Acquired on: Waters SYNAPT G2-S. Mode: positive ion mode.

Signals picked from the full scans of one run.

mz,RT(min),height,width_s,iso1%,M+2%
603.284,5.24,9.7e2,32,-,-
416.035,5.24,8.1e2,45,-,-
297.218,5.24,4.8e2,85,-,-
415.252,5.24,4.1e2,89,-,-
160.076,5.24,4.1e2,20,-,-
225.196,5.24,3.7e2,24,-,-
696.437,5.24,3.2e2,28,-,-
197.007,5.32,1.1e3,24,-,-
218.989,5.32,1.0e3,20,-,-
125.107,5.32,7.8e2,37,-,-
285.334,5.32,6.5e2,49,-,-
222.170,5.32,6.0e2,37,-,-
149.060,5.32,5.1e2,110,-,-
597.301,5.32,3.9e2,20,-,-
468.388,5.32,3.9e2,24,-,-
315.177,5.32,3.5e2,60,-,-
362.370,5.32,2.5e2,37,-,-
705.131,5.38,1.2e3,77,61,57
114.893,5.38,8.0e2,65,-,-
160.133,5.38,6.0e2,33,-,-
431.085,5.38,3.8e2,37,-,-
153.139,5.38,3.7e2,28,-,-
103.956,5.38,3.4e2,80,-,-
522.594,5.38,3.3e2,37,-,-
286.311,5.43,6.0e2,72,-,-
585.281,5.43,5.9e2,72,-,-
170.129,5.43,5.2e2,69,-,-
343.016,5.43,5.1e2,98,-,-
174.149,5.43,4.4e2,15,-,-
289.140,5.43,3.9e2,28,-,-
182.173,5.43,3.8e2,52,-,-
224.164,5.43,3.8e2,33,-,-
310.219,5.43,3.7e2,40,-,-
727.227,5.51,7.2e2,69,-,-
664.460,5.51,6.7e2,48,-,-
347.184,5.51,4.4e2,65,-,-
241.233,5.51,4.2e2,32,-,-
120.081,5.51,4.0e2,40,-,-
324.986,5.51,3.9e2,126,-,-
252.170,5.51,3.7e2,45,-,-
221.993,5.57,8.1e2,17,-,-
613.186,5.57,7.6e2,21,-,-
356.262,5.57,6.4e2,28,-,-
710.201,5.57,6.4e2,80,-,-
237.233,5.57,5.1e2,60,-,-
237.161,5.57,5.0e2,40,-,-
226.148,5.57,4.1e2,33,-,-
325.213,5.57,3.5e2,78,-,-
665.422,5.57,3.5e2,45,-,-
782.719,5.57,3.4e2,32,-,-
601.335,5.57,3.1e2,28,-,-
386.276,5.57,2.8e2,33,-,-
177.112,5.65,5.9e2,171,-,-
447.254,5.65,4.9e2,28,-,-
231.252,5.65,4.8e2,101,-,-
126.022,5.65,3.0e2,45,-,-
149.096,5.65,2.9e2,44,-,-
103.076,5.65,2.7e2,64,-,-
322.212,5.71,8.0e2,97,-,-
705.121,5.71,7.1e2,45,-,-
453.208,5.71,7.0e2,50,-,-
447.248,5.71,6.1e2,40,-,-
275.110,5.71,5.3e2,62,-,-
351.097,5.71,5.1e2,69,-,-
335.124,5.71,4.9e2,40,-,-
327.078,5.71,4.8e2,137,-,-
477.299,5.71,4.3e2,78,-,-
162.092,5.71,3.9e2,24,-,-
178.123,5.71,3.7e2,69,-,-
195.117,5.71,3.6e2,44,-,-
212.164,5.71,3.5e2,48,-,-
326.968,5.71,3.4e2,32,-,-
379.192,5.71,3.3e2,17,-,-
335.168,5.71,3.1e2,72,-,-
781.146,5.79,1.2e3,69,45,-
224.128,5.79,8.6e2,105,-,-
319.176,5.79,8.2e2,24,-,-
699.369,5.79,7.7e2,24,-,-
346.310,5.79,7.2e2,254,-,-
751.242,5.79,7.2e2,20,-,-
124.087,5.79,6.5e2,62,-,-
447.243,5.79,6.3e2,28,-,-
210.156,5.79,5.3e2,69,-,-
661.273,5.79,4.6e2,20,-,-
457.269,5.79,4.5e2,77,-,-
139.915,5.79,4.2e2,28,-,-
268.300,5.79,3.5e2,33,-,-
210.183,5.79,2.9e2,57,-,-
309.217,5.85,1.2e3,94,-,-
613.171,5.85,6.7e2,28,-,-
111.092,5.85,6.2e2,209,-,-
251.046,5.85,5.7e2,109,-,-
125.026,5.85,5.5e2,28,-,-
413.265,5.85,4.9e2,48,-,-
181.133,5.85,3.3e2,60,-,-
577.368,5.85,3.3e2,62,-,-
227.143,5.85,2.8e2,48,-,-
188.128,5.85,2.5e2,45,-,-
226.143,5.91,9.7e2,94,-,-
120.983,5.91,7.7e2,28,-,-
726.227,5.91,7.5e2,57,-,-
125.071,5.91,7.0e2,85,-,-
431.276,5.91,6.4e2,37,-,-
280.191,5.91,6.0e2,72,-,-
395.166,5.91,4.6e2,85,-,-
692.408,5.91,4.0e2,32,-,-
407.334,5.91,3.7e2,37,-,-
230.157,5.91,3.7e2,20,-,-
142.035,5.91,3.5e2,25,-,-
595.286,5.91,3.4e2,28,-,-
181.033,5.99,8.8e2,20,-,-
722.492,5.99,6.9e2,28,-,-
237.196,5.99,5.9e2,53,-,-
837.244,5.99,5.8e2,97,-,-
483.218,5.99,5.6e2,37,-,-
227.184,5.99,5.3e2,17,-,-
369.383,5.99,5.2e2,146,-,-
497.234,5.99,4.7e2,82,-,-
706.139,5.99,4.5e2,62,-,-
193.143,5.99,3.8e2,28,-,-
223.217,5.99,3.6e2,28,-,-
211.181,5.99,3.3e2,40,-,-
101.079,5.99,2.9e2,21,-,-
555.297,6.05,1.1e3,37,-,-
302.195,6.05,1.1e3,24,-,-
176.875,6.05,1.0e3,28,-,-
229.155,6.05,9.9e2,65,-,-
160.901,6.05,7.4e2,28,-,-
331.210,6.05,7.1e2,48,-,-
486.508,6.05,5.7e2,45,-,-
122.980,6.05,5.0e2,24,-,-
375.213,6.05,4.9e2,97,-,-
251.135,6.05,4.7e2,25,-,-
601.337,6.05,4.1e2,28,-,-
388.252,6.05,3.0e2,25,-,-
178.144,6.13,1.2e3,89,-,-
697.215,6.13,1.0e3,17,-,-
116.071,6.13,9.9e2,57,-,-
356.073,6.13,9.1e2,72,-,-
117.103,6.13,8.7e2,49,-,-
347.180,6.13,5.6e2,57,-,-
152.057,6.13,5.6e2,17,-,-
283.174,6.13,5.0e2,78,-,-
782.151,6.13,4.6e2,20,-,-
231.086,6.13,4.6e2,21,-,-
806.579,6.13,4.0e2,44,-,-
441.238,6.13,3.9e2,33,-,-
541.264,6.13,3.3e2,57,-,-
321.131,6.18,1.1e3,73,-,-
409.182,6.18,9.6e2,57,-,-
707.135,6.18,4.9e2,37,-,-
371.325,6.18,4.9e2,40,-,-
564.270,6.18,4.8e2,37,-,-
176.129,6.18,4.3e2,24,-,-
244.154,6.18,3.9e2,20,-,-
155.011,6.18,3.7e2,49,-,-
324.323,6.18,3.7e2,24,-,-
166.108,6.18,3.0e2,44,-,-
725.226,6.26,1.1e3,64,-,-
613.080,6.26,5.6e2,17,-,-
326.965,6.26,5.4e2,57,-,-
804.240,6.26,4.7e2,53,-,-
754.438,6.26,3.6e2,28,-,-
167.154,6.26,3.0e2,82,-,-
148.098,6.26,2.9e2,20,-,-
652.402,6.26,2.5e2,48,-,-
150.077,6.32,1.2e3,12,-,-
635.060,6.32,1.1e3,25,-,-
153.041,6.32,8.4e2,20,-,-
339.288,6.32,7.6e2,48,-,-
610.373,6.32,7.3e2,25,-,-
622.367,6.32,7.1e2,17,-,-
581.130,6.32,5.1e2,17,-,-
602.336,6.32,5.0e2,32,-,-
487.505,6.32,4.6e2,158,-,-
268.263,6.38,1.1e3,37,-,-
652.378,6.38,9.8e2,24,-,-
611.257,6.38,8.3e2,44,-,-
137.323,6.38,8.0e2,20,-,-
172.097,6.38,7.8e2,15,-,-
782.565,6.38,7.5e2,69,55,-
666.393,6.38,7.0e2,57,-,-
219.036,6.38,6.7e2,15,-,-
137.107,6.38,6.3e2,28,-,-
622.357,6.38,5.8e2,28,-,-
184.073,6.38,5.0e2,90,-,-
170.165,6.38,4.7e2,65,-,-
599.262,6.38,4.0e2,33,-,-
439.191,6.38,3.8e2,33,-,-
693.179,6.38,3.8e2,24,-,-
534.307,6.38,3.5e2,48,-,-
313.051,6.46,1.1e3,32,-,-
323.196,6.46,1.0e3,28,-,-
118.123,6.46,1.0e3,24,-,-
619.085,6.46,9.9e2,25,-,-
102.092,6.46,8.5e2,32,-,-
429.237,6.46,8.2e2,33,-,-
467.189,6.46,7.5e2,24,-,-
296.294,6.46,7.2e2,33,-,-
194.117,6.46,6.6e2,105,-,-
